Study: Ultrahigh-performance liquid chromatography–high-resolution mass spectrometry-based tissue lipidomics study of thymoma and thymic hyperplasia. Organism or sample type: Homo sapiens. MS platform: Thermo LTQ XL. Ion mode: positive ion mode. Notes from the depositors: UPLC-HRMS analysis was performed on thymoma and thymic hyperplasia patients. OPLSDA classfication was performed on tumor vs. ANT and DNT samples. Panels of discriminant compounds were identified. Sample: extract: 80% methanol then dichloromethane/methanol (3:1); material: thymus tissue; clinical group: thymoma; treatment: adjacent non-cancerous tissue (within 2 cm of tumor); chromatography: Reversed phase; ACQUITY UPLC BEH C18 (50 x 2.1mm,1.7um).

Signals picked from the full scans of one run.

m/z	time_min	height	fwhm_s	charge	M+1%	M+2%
630.616	14.25	4.5e3	12	-	-	-
892.719	14.25	4.4e3	40	-	-	-
338.341	14.25	3.4e3	15	-	-	-
813.586	14.26	7.4e3	7	-	-	-
1017.623	14.26	5.5e3	9	1	65	-
775.665	14.26	3.6e3	7	-	-	-
909.753	14.26	3.3e3	7	-	-	-
883.644	14.28	4.8e4	9	1	44	14
814.664	14.28	2.4e4	5	1	29	-
738.622	14.28	1.9e4	14	1	49	-
688.606	14.28	1.4e4	8	1	38	-
825.659	14.28	8.9e3	7	2	99	-
951.630	14.28	7.7e3	7	1	59	-
780.632	14.28	5.4e3	54	-	-	-
1006.788	14.28	4.1e3	11	-	-	-
826.676	14.28	3.8e3	10	-	-	-
972.731	14.30	3.1e4	7	1	59	20
835.662	14.30	2.9e4	10	1	63	15
203.423	14.30	9.0e3	9	-	-	-
948.686	14.30	5.8e3	10	2	97	-
851.635	14.30	4.4e3	6	-	-	-
203.674	14.30	4.2e3	8	-	-	-
910.766	14.30	3.4e3	21	-	-	-
813.432	14.30	3.4e3	5	-	-	-
874.709	14.31	1.9e4	20	-	-	-
196.815	14.31	1.0e4	7	-	-	-
820.662	14.31	9.2e3	19	-	-	-
782.649	14.31	8.7e3	15	1	50	-
709.614	14.31	3.3e3	7	-	-	-
790.630	14.33	6.4e4	7	1	48	10
732.587	14.33	8.8e3	9	1	53	-
842.658	14.33	8.0e3	9	1	44	-
836.693	14.33	6.6e3	43	-	-	-
198.706	14.33	4.4e3	9	-	-	-
816.644	14.35	5.1e4	11	1	50	14
846.678	14.35	1.3e4	18	1	59	-
812.652	14.35	1.2e4	9	2	81	-
429.310	14.35	4.5e3	10	-	-	-
618.205	14.35	3.4e3	10	-	-	-
594.580	14.36	4.1e4	7	1	35	-
903.744	14.36	1.2e4	28	-	-	-
875.712	14.36	1.0e4	22	-	-	-
808.663	14.36	9.9e3	14	-	-	-
639.638	14.36	9.6e3	6	1	41	-
991.607	14.36	5.6e3	9	-	-	-
197.170	14.36	4.3e3	8	-	-	-
825.621	14.36	4.1e3	6	-	-	-
495.567	14.36	3.0e3	37	-	-	-
646.611	14.38	6.9e4	7	1	35	6
809.648	14.38	3.3e4	8	1	48	-
788.696	14.38	2.5e4	8	1	20	-
632.632	14.38	2.0e4	8	1	44	-
691.668	14.38	1.4e4	8	1	52	-
656.580	14.38	1.2e4	44	-	-	-
196.919	14.38	8.8e3	10	-	-	-
799.644	14.38	8.4e3	6	2	105	-
144.065	14.38	4.3e3	21	-	-	-
857.629	14.40	4.3e4	9	1	50	16
839.696	14.40	3.0e4	8	1	58	17
787.627	14.40	2.9e4	9	1	55	18
946.715	14.40	2.5e4	7	1	42	-
973.785	14.40	1.1e4	59	-	-	-
628.548	14.40	1.0e4	41	1	51	-
945.754	14.40	9.8e3	31	-	-	-
787.564	14.40	8.3e3	7	1	68	-
925.614	14.40	5.6e3	10	1	67	-
198.714	14.40	3.9e3	11	-	-	-
916.719	14.40	3.3e3	38	-	-	-
1004.772	14.40	3.3e3	7	-	-	-
813.641	14.41	1.2e4	5	-	-	-
918.735	14.41	9.8e3	46	-	-	-
837.697	14.41	4.0e3	31	-	-	-
791.561	14.41	3.4e3	7	-	-	-
727.626	14.41	3.2e3	19	-	-	-
682.595	14.43	1.8e4	8	1	42	-
196.820	14.43	9.8e3	4	-	-	-
494.563	14.43	9.2e3	39	-	-	-
926.672	14.43	6.3e3	7	2	90	-
109.075	14.43	4.2e3	30	-	-	-
825.698	14.43	3.9e3	9	-	-	-
425.361	14.43	3.4e3	18	-	-	-
158.081	14.43	3.4e3	19	-	-	-
939.765	14.43	3.3e3	13	-	-	-
965.947	14.43	3.1e3	13	-	-	-
606.616	14.45	4.4e4	6	1	32	-
665.653	14.45	1.8e4	6	1	31	-
654.564	14.45	1.2e4	14	1	45	-
834.678	14.45	1.0e4	17	-	-	-
924.741	14.46	2.5e4	6	1	54	-
972.782	14.46	1.5e4	60	-	-	-
888.724	14.46	1.1e4	16	-	-	-
960.746	14.46	5.4e3	32	1	57	-
936.746	14.46	4.9e3	35	1	79	-
338.340	14.46	3.0e3	15	-	-	-
544.455	14.48	1.8e4	51	-	-	-
896.709	14.48	1.6e4	7	1	59	-
944.751	14.48	1.5e4	28	-	-	-
862.709	14.48	1.2e4	15	1	58	-
572.486	14.48	1.0e4	32	-	-	-
900.725	14.48	8.5e3	20	1	54	-
223.148	14.48	7.8e3	24	-	-	-
632.606	14.48	7.7e3	26	-	-	-
726.621	14.48	6.3e3	48	-	-	-
861.697	14.48	6.2e3	11	-	-	-
870.714	14.48	5.1e3	8	1	63	-
518.454	14.48	4.5e3	37	-	-	-
880.720	14.48	4.5e3	36	1	64	-
664.585	14.48	4.5e3	8	-	-	-
755.658	14.48	4.1e3	30	-	-	-
658.523	14.48	4.0e3	7	-	-	-
813.760	14.48	3.9e3	7	-	-	-
686.554	14.48	3.7e3	43	-	-	-
318.942	14.48	3.5e3	17	-	-	-
171.185	14.48	3.2e3	8	-	-	-
906.255	14.48	3.1e3	11	-	-	-
752.637	14.50	3.2e4	10	1	44	-
504.511	14.50	3.7e3	11	-	-	-
659.625	14.50	3.7e3	13	-	-	-
987.767	14.50	3.4e3	11	-	-	-
698.253	14.51	5.0e4	10	1	44	25
780.669	14.51	5.0e4	9	1	43	12
250.955	14.51	4.2e4	121	-	-	-
622.610	14.51	1.3e4	10	1	40	-
626.569	14.51	7.0e3	20	1	53	-
860.693	14.51	6.5e3	14	-	-	-
654.600	14.51	4.4e3	11	-	-	-
905.163	14.51	3.7e3	8	-	-	-
926.741	14.53	1.1e4	22	-	-	-
889.728	14.53	6.7e3	11	-	-	-
470.418	14.53	5.6e3	23	-	-	-
868.720	14.53	5.2e3	25	-	-	-
464.371	14.53	3.7e3	24	-	-	-
429.317	14.53	3.5e3	6	-	-	-
640.586	14.53	3.3e3	6	-	-	-
130.122	14.53	3.0e3	9	-	-	-
810.679	14.55	4.3e4	7	1	37	11
778.653	14.55	4.0e4	11	1	47	-
928.757	14.55	3.6e4	17	1	57	-
800.613	14.55	1.2e4	8	-	-	-
934.767	14.55	5.8e3	23	1	60	-
658.621	14.55	5.6e3	22	-	-	-
614.596	14.55	4.0e3	35	-	-	-
963.799	14.55	3.8e3	16	-	-	-
960.781	14.55	3.8e3	27	1	95	-
648.627	14.56	6.5e4	13	1	33	7
680.580	14.56	6.3e4	6	1	32	-
956.788	14.56	3.3e4	13	1	57	-
774.598	14.56	2.3e4	8	1	45	10
522.595	14.56	2.2e4	29	1	35	-
970.767	14.56	7.5e3	26	1	67	-
718.595	14.56	6.9e3	24	-	-	-
988.777	14.56	6.8e3	25	-	-	-
990.828	14.56	6.5e3	18	-	-	-
384.934	14.56	6.1e3	33	-	-	-
805.672	14.56	6.0e3	20	-	-	-
988.812	14.56	5.4e3	14	-	-	-
1016.843	14.56	3.8e3	11	-	-	-
866.741	14.56	3.8e3	9	-	-	-
644.636	14.56	3.3e3	9	-	-	-
941.780	14.56	3.1e3	6	-	-	-
660.638	14.58	2.4e4	32	-	-	-
955.775	14.58	1.4e4	13	-	-	-
898.769	14.58	5.5e3	15	-	-	-
804.644	14.58	5.0e3	6	-	-	-
986.763	14.58	3.8e3	22	-	-	-
228.195	14.58	3.8e3	9	-	-	-
652.585	14.58	3.4e3	15	-	-	-
734.627	14.60	2.9e4	7	1	43	-
706.596	14.60	1.9e4	7	1	46	-
760.642	14.60	5.8e3	7	-	-	-
198.707	14.60	5.4e3	6	-	-	-
1139.808	14.60	4.6e3	5	-	-	-
634.622	14.60	4.5e3	14	-	-	-
924.784	14.61	2.5e4	14	1	64	13
1122.784	14.61	1.4e4	8	1	62	31
927.743	14.61	8.7e3	15	-	-	-
967.796	14.61	6.7e3	15	-	-	-
854.705	14.61	5.3e3	32	-	-	-
638.652	14.61	5.1e3	9	-	-	-
989.780	14.61	5.0e3	32	-	-	-
994.824	14.61	4.9e3	10	-	-	-
940.778	14.61	4.9e3	13	-	-	-
124.039	14.61	4.3e3	15	-	-	-
942.735	14.61	3.9e3	17	1	63	-
1018.749	14.61	3.6e3	11	-	-	-
897.754	14.61	3.5e3	26	-	-	-
784.665	14.63	5.4e4	7	1	43	11
950.799	14.63	4.9e4	15	1	53	-
954.772	14.63	2.2e4	13	-	-	-
832.699	14.63	2.0e4	10	1	53	-
740.637	14.63	1.6e4	11	1	51	-
978.830	14.63	1.5e4	17	-	-	-
804.668	14.63	1.1e4	12	-	-	-
673.538	14.63	6.5e3	27	-	-	-
909.755	14.63	5.9e3	5	-	-	-
882.735	14.63	5.5e3	39	-	-	-
938.761	14.63	5.3e3	23	-	-	-
592.600	14.63	5.3e3	5	-	-	-
506.527	14.63	4.7e3	5	-	-	-
855.743	14.63	4.6e3	15	-	-	-
